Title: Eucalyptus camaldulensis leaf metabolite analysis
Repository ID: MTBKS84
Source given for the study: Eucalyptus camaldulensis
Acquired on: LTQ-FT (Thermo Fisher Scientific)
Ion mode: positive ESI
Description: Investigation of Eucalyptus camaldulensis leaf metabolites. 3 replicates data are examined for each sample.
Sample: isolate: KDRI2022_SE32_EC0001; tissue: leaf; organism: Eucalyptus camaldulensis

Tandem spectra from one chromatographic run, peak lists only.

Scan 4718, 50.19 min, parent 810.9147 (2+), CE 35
strong (>30%): 680.074 736.591
medium (5-30%): 666.102 722.397 723.095 787.874 788.503 1164.490 1165.517 1221.570

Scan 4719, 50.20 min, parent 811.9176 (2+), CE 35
strong (>30%): 680.266 681.019 736.821 737.556
medium (5-30%): 666.233 723.122 788.366 789.021 1165.582 1166.564

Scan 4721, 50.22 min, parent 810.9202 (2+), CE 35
strong (>30%): 679.876 736.597
medium (5-30%): 666.049 680.522 722.619 737.447 788.121 793.171 1164.534 1165.562

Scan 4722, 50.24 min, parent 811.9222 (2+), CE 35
strong (>30%): 680.305 737.058
medium (5-30%): 666.306 681.064 722.829 738.018 788.668 802.249 1165.571 1166.546

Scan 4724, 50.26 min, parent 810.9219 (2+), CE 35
strong (>30%): 680.047 736.371 737.005 788.126 1164.544
medium (5-30%): 666.115 722.631 1065.517 1165.585 1221.599

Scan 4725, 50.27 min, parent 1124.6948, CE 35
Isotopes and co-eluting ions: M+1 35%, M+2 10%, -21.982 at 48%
strong (>30%): 1065.656 1066.641
medium (5-30%): 994.624 995.653 1105.702 1106.685

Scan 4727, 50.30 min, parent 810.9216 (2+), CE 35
strong (>30%): 736.632
medium (5-30%): 666.129 679.880 680.495 722.689 787.880 788.564 1164.563 1165.540 1221.562

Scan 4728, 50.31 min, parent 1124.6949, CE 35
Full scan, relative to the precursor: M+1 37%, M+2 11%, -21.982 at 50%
strong (>30%): 1065.680 1066.659
medium (5-30%): 994.609 995.664 1105.667 1106.659

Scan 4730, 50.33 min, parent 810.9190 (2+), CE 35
strong (>30%): 680.090 736.611
medium (5-30%): 665.887 722.396 787.925 788.545 793.172 1164.544 1165.564 1221.571

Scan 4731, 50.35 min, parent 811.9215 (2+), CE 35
strong (>30%): 680.493 736.834 737.537
medium (5-30%): 666.646 681.599 722.885 788.667 793.719 1165.583 1166.577

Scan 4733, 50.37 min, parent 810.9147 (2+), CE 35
strong (>30%): 680.070 736.591
medium (5-30%): 666.128 722.648 787.914 788.541 793.577 1065.500 1164.538 1165.568

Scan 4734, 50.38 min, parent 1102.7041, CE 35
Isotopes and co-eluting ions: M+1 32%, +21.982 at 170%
strong (>30%): 647.328 665.289 666.314 1084.564
medium (5-30%): 485.307 486.282 648.355 892.385 1044.545 1083.513

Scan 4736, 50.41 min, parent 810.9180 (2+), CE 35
strong (>30%): 679.893 736.595
medium (5-30%): 666.114 680.511 722.384 788.125 793.203 1164.536 1165.584 1221.587

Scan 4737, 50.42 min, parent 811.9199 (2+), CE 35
strong (>30%): 680.356 737.064
medium (5-30%): 666.276 681.092 722.888 737.994 788.641 793.781 1165.605 1166.592

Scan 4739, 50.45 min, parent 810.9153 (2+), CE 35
strong (>30%): 679.846 736.592
medium (5-30%): 666.132 680.472 722.660 788.140 793.217 1065.474 1164.527 1165.584

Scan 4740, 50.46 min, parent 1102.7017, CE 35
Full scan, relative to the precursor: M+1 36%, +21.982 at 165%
strong (>30%): 665.336 666.312 1084.618
medium (5-30%): 485.313 486.298 647.282 648.396 892.401 1044.509 1083.621

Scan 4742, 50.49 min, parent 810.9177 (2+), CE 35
strong (>30%): 680.039 736.579
medium (5-30%): 666.064 722.608 737.482 788.208 793.218 1065.497 1164.507 1165.584

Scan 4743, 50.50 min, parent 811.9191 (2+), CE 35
strong (>30%): 680.322 737.002
medium (5-30%): 666.685 681.109 722.893 788.431 789.114 793.753 1164.517 1165.565

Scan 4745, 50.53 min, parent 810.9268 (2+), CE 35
strong (>30%): 679.885 736.581
medium (5-30%): 666.119 680.515 722.602 788.113 793.178 1164.506 1165.580 1221.618

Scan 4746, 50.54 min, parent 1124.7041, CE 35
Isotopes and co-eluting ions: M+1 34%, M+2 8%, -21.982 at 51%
strong (>30%): 1065.651 1066.662
medium (5-30%): 994.596 995.687 1105.696 1106.685
weak (<5%): 1038.651

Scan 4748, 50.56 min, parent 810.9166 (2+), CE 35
strong (>30%): 680.147 736.370 737.006 788.100
medium (5-30%): 665.850 722.474 1065.469 1164.512 1165.564 1221.542

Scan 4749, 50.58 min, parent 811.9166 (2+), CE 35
strong (>30%): 680.315 737.067
medium (5-30%): 666.301 681.049 723.168 738.020 788.384 789.082 1165.558 1166.606

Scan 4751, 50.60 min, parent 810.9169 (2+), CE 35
strong (>30%): 680.076 736.377 737.014 788.127 1164.512
medium (5-30%): 666.094 722.403 793.161 1065.486 1165.583

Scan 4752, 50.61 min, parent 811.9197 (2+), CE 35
strong (>30%): 680.302 681.033 736.825 737.520
medium (5-30%): 666.264 722.819 788.400 789.071 1165.537 1166.556

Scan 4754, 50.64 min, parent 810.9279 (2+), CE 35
strong (>30%): 680.082 736.648
medium (5-30%): 665.929 722.661 787.901 788.632 1065.521 1164.516 1165.546 1221.529

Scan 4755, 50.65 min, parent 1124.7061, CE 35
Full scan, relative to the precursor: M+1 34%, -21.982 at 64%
strong (>30%): 1065.685 1066.638
medium (5-30%): 994.649 995.650 1105.667 1106.684
weak (<5%): 1038.704

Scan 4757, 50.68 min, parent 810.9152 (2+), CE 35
strong (>30%): 680.080 736.386 737.015 1164.545
medium (5-30%): 666.126 722.700 787.864 788.555 1065.525 1165.608

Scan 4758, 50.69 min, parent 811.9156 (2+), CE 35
strong (>30%): 680.287 736.816 737.540
medium (5-30%): 666.278 681.034 722.809 723.576 788.609 793.736 1165.545

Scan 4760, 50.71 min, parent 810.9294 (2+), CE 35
strong (>30%): 680.057 736.615
medium (5-30%): 665.933 722.605 737.477 788.163 793.207 1065.514 1164.527 1165.592

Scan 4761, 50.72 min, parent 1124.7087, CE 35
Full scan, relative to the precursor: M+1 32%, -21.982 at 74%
strong (>30%): 1065.716 1066.650
medium (5-30%): 994.610 995.634 1105.673 1106.662
weak (<5%): 1096.631

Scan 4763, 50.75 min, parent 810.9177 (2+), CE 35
strong (>30%): 680.082 736.600
medium (5-30%): 666.102 722.628 737.468 788.144 793.221 1065.462 1164.510 1165.533

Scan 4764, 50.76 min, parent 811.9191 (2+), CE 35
strong (>30%): 680.292 736.863 737.579
medium (5-30%): 666.353 681.053 722.891 788.426 789.096 793.747 1165.560

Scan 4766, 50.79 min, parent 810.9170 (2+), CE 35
strong (>30%): 680.068 736.388 737.018 1164.530
medium (5-30%): 666.128 722.627 787.883 788.562 793.256 1165.552

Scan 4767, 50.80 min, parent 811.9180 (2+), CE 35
strong (>30%): 680.310 737.181
medium (5-30%): 666.363 681.096 722.874 736.558 788.595 794.101 802.259 1165.575

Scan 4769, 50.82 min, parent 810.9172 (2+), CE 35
strong (>30%): 680.036 736.386 737.031 788.118
medium (5-30%): 666.030 680.919 722.688 1164.519 1165.580 1221.618

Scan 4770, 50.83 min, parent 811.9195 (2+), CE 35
strong (>30%): 680.275 736.827 737.548
medium (5-30%): 666.305 680.932 722.819 788.610 793.722 1066.535 1165.572

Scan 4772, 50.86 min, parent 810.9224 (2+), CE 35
strong (>30%): 736.633
medium (5-30%): 666.120 679.838 680.504 722.644 787.872 788.513 793.608 1164.570 1165.604

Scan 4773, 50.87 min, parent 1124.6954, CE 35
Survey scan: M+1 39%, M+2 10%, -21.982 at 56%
strong (>30%): 1065.721 1066.657
medium (5-30%): 994.678 995.646 1105.679 1106.669
weak (<5%): 1038.722 1096.641

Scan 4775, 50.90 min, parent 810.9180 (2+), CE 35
strong (>30%): 680.070 736.572
medium (5-30%): 666.168 722.639 737.442 788.100 793.230 1065.460 1164.518 1165.556

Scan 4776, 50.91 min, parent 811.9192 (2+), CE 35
strong (>30%): 680.276 681.019 736.818 737.527
medium (5-30%): 666.245 723.088 788.667 793.763 1165.556 1166.571

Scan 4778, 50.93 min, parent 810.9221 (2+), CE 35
strong (>30%): 680.085 736.367 737.005
medium (5-30%): 666.086 722.616 788.057 793.203 1164.537 1165.544 1221.585

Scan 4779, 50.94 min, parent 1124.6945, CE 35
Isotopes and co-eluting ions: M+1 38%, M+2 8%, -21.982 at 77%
strong (>30%): 1065.680 1066.659
medium (5-30%): 994.644 995.680 1105.702 1106.667
weak (<5%): 1038.696

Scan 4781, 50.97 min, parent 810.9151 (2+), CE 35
strong (>30%): 679.865 680.545 736.387 736.998
medium (5-30%): 665.895 722.656 788.136 793.574 1164.546 1165.520

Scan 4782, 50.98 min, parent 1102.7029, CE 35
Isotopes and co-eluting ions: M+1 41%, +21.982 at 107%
strong (>30%): 647.301 665.324 666.323
medium (5-30%): 485.292 486.285 648.357 892.415 1044.571 1083.630 1084.610

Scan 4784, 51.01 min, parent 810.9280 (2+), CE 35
strong (>30%): 680.078 736.604
medium (5-30%): 665.909 723.057 737.473 788.110 793.202 1065.498 1164.595 1165.599

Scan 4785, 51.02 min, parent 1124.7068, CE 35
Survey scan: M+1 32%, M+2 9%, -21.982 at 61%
strong (>30%): 1065.711 1066.638
medium (5-30%): 994.593 995.603 1105.652 1106.656

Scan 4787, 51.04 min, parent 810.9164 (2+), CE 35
strong (>30%): 679.895 680.513 736.386 736.990
medium (5-30%): 666.104 722.616 788.109 793.190 1164.533 1165.556

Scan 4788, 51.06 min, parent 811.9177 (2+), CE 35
strong (>30%): 680.279 681.026 736.823 737.522 788.708
medium (5-30%): 666.246 667.005 794.160 1165.576 1166.573

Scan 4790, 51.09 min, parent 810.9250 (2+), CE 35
strong (>30%): 680.048 736.398 737.017
medium (5-30%): 666.094 722.624 787.957 788.606 793.296 1164.552 1165.581

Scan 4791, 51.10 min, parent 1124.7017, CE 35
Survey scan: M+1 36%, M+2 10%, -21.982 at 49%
strong (>30%): 1065.670 1066.664
medium (5-30%): 994.659 995.661 1105.699 1106.691

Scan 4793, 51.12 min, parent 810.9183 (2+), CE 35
strong (>30%): 679.831 736.586
medium (5-30%): 665.902 680.520 722.438 737.453 788.103 1164.544 1165.559 1221.578

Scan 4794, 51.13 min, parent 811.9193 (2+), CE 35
strong (>30%): 680.301 681.059 736.825 737.428
medium (5-30%): 666.460 722.832 738.028 788.647 793.749 1165.548

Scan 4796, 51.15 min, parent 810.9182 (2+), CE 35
strong (>30%): 680.030 736.376 737.021
medium (5-30%): 666.071 722.436 787.895 788.504 1065.462 1164.542 1165.533

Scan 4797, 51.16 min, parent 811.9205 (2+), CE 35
strong (>30%): 680.227 680.948 736.773 737.481
medium (5-30%): 667.001 723.593 788.808 794.084 1165.579 1166.565

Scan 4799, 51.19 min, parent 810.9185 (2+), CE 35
strong (>30%): 680.090 736.581
medium (5-30%): 666.083 722.409 788.151 793.276 1065.467 1164.512 1165.579 1221.583

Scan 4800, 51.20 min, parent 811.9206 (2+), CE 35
strong (>30%): 680.282 736.864 737.578
medium (5-30%): 666.357 681.043 723.061 788.615 794.134 802.218 1165.546

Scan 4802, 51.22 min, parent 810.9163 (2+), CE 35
strong (>30%): 679.840 736.590
medium (5-30%): 665.948 680.529 722.642 737.483 788.159 1065.486 1164.545 1165.590

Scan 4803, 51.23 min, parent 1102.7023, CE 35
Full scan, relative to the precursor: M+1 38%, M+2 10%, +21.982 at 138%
strong (>30%): 665.293 666.383
medium (5-30%): 485.336 486.285 647.314 648.361 1043.478 1044.493 1083.577 1084.678

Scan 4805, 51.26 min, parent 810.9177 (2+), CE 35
strong (>30%): 680.063 736.590
medium (5-30%): 666.120 722.624 737.408 788.173 1065.521 1164.531 1165.559 1221.558

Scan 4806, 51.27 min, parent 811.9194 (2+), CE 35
strong (>30%): 681.032 736.739 737.512
medium (5-30%): 667.010 680.231 723.507 788.946 794.120 1165.577 1166.588
